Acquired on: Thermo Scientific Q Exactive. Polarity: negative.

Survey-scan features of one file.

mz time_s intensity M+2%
233.045 431 5.3e4 -
147.031 431 4.6e4 -
211.036 431 4.2e4 -
112.052 433 3.7e5 -
152.884 433 2.0e5 -
148.040 433 2.0e5 -
205.050 433 1.8e5 -
210.842 433 1.0e5 -
173.045 433 6.9e4 -
194.046 433 5.6e4 -
272.795 433 5.0e4 -
227.023 433 5.0e4 -
326.760 433 5.0e4 -
151.062 433 4.5e4 -
213.017 433 4.4e4 -
191.858 433 4.3e4 -
263.097 433 3.8e4 -
210.932 434 3.4e5 -
199.170 434 3.1e5 -
135.045 434 3.0e5 -
154.062 434 2.8e5 -
138.020 434 2.7e5 -
74.024 434 2.5e5 -
219.175 434 2.4e5 -
268.801 434 2.0e5 -
150.886 434 2.0e5 -
85.029 434 1.8e5 -
158.061 434 1.5e5 -
270.798 434 1.4e5 -
266.804 434 1.3e5 -
140.963 434 1.0e5 -
132.900 434 1.0e5 -
152.035 434 9.5e4 -
154.881 434 6.5e4 -
252.979 434 6.3e4 -
192.030 434 5.2e4 -
232.925 434 4.8e4 -
246.913 434 4.3e4 -
136.893 434 4.0e4 -
389.291 436 2.0e5 -
250.982 436 1.7e5 -
263.063 436 1.1e5 -
74.962 436 9.8e4 -
189.861 436 8.5e4 -
149.024 436 6.2e4 -
212.839 436 5.9e4 -
187.061 436 5.0e4 -
250.145 436 4.9e4 -
89.035 436 4.3e4 -
115.070 437 2.0e5 -
235.954 439 1.0e5 -
156.998 439 8.4e4 -
158.127 439 8.0e4 -
79.939 439 5.5e4 -
286.912 439 4.4e4 -
171.139 440 4.2e5 -
129.092 440 3.3e5 -
243.082 440 3.0e5 -
89.043 440 1.3e5 -
182.057 440 6.1e4 -
116.080 440 5.9e4 -
156.005 440 4.9e4 -
220.179 440 4.5e4 -
306.058 441 4.2e5 -
111.020 441 2.1e5 -
235.072 441 1.7e5 -
303.083 441 9.3e4 -
248.973 441 9.1e4 -
110.025 441 6.4e4 -
122.025 441 6.1e4 -
98.061 443 2.5e5 -
86.000 443 1.5e5 -
121.944 443 1.3e5 -
321.103 443 4.0e4 -
135.031 444 1.3e5 -
261.067 444 7.6e4 -
250.835 444 5.6e4 -
132.921 444 4.5e4 -
141.071 446 1.0e5 -
134.036 446 9.5e4 -
159.066 446 5.3e4 -
119.947 447 3.8e5 -
302.066 447 2.4e5 -
326.111 447 1.5e5 -
304.063 447 6.7e4 -
329.085 447 4.6e4 -
246.056 449 3.2e5 -
256.851 449 5.3e4 -
76.959 449 4.2e4 -
200.889 450 6.7e4 -
258.848 450 4.9e4 -
96.977 452 1.1e5 -
136.991 452 6.1e4 -
165.019 452 4.5e4 -
240.882 453 4.0e4 -
198.892 455 1.1e5 -
238.885 455 6.4e4 -
88.997 456 7.7e4 -
92.006 456 6.2e4 -
94.951 456 5.4e4 -
176.002 458 9.4e4 -
196.073 458 6.4e4 -
176.984 459 1.3e5 -
156.965 459 6.8e4 -
95.010 459 5.1e4 -
231.135 460 3.9e4 -
114.031 463 1.3e5 -
97.004 463 1.3e5 -
140.963 463 1.1e5 -
196.994 463 9.1e4 -
214.995 463 8.8e4 -
201.058 463 4.7e4 -
239.040 463 4.3e4 -
193.013 463 4.3e4 -
242.014 463 3.8e4 -
255.089 465 7.9e4 -
88.998 465 6.5e4 -
89.052 465 5.6e4 -
92.007 465 5.2e4 -
94.951 465 4.7e4 -
375.131 465 4.4e4 -
435.152 465 4.2e4 -
204.068 465 4.1e4 -
185.043 466 1.6e5 -
95.010 468 4.0e4 -
313.098 469 6.2e4 -
359.152 472 7.4e4 -
180.926 473 1.4e5 -
156.001 473 1.0e5 -
205.098 475 3.9e5 -
307.112 475 1.4e5 -
140.963 476 1.4e5 -
222.937 476 7.8e4 -
281.108 476 5.1e4 -
182.923 476 4.7e4 -
235.072 478 8.2e4 -
244.109 478 4.6e4 -
163.082 479 6.0e4 -
286.891 481 6.4e4 -
210.041 481 4.4e4 -
141.070 482 1.4e5 -
151.061 482 5.7e4 -
262.929 482 4.6e4 -
145.971 482 4.0e4 -
310.935 482 3.9e4 -
246.898 484 9.4e4 -
142.996 484 5.3e4 -
134.973 484 4.3e4 -
228.932 487 1.4e5 -
101.981 491 5.6e4 -
259.113 492 9.9e4 -
115.007 492 7.2e4 -
218.205 494 1.5e5 -
141.070 494 8.6e4 -
145.050 494 5.5e4 -
126.905 495 3.7e5 -
151.026 495 1.3e5 -
194.046 495 9.2e4 -
186.104 495 6.7e4 -
88.040 497 3.7e5 -
322.077 497 3.0e5 -
303.081 497 2.7e5 -
276.062 497 2.7e5 33
219.101 497 1.8e5 -
140.963 497 1.7e5 -
445.200 497 9.8e4 -
298.044 497 9.3e4 -
364.124 497 8.8e4 -
153.103 497 8.4e4 -
321.081 497 6.5e4 -
318.029 497 6.3e4 -
346.050 497 6.0e4 -
320.026 497 5.1e4 -
344.070 497 4.5e4 -
197.020 497 4.2e4 -
240.085 498 2.2e5 -
322.088 498 1.9e5 -
244.100 498 1.2e5 -
459.196 498 1.0e5 -
382.110 498 7.9e4 -
262.067 498 5.0e4 -
302.060 498 4.2e4 -
218.206 500 4.0e5 -
176.984 500 9.9e4 -
236.992 500 6.3e4 -
141.070 501 1.7e5 -
127.001 501 1.6e5 -
95.010 501 3.9e4 -
181.073 502 1.7e5 -
94.005 502 9.4e4 -
123.989 502 7.2e4 -
336.136 504 8.0e4 -
223.020 505 1.6e5 -
305.018 505 7.0e4 -
204.971 510 1.8e5 -
143.991 510 1.1e5 -
139.015 510 6.7e4 -
159.015 510 5.7e4 -
246.981 511 9.8e4 -
270.943 511 8.6e4 -
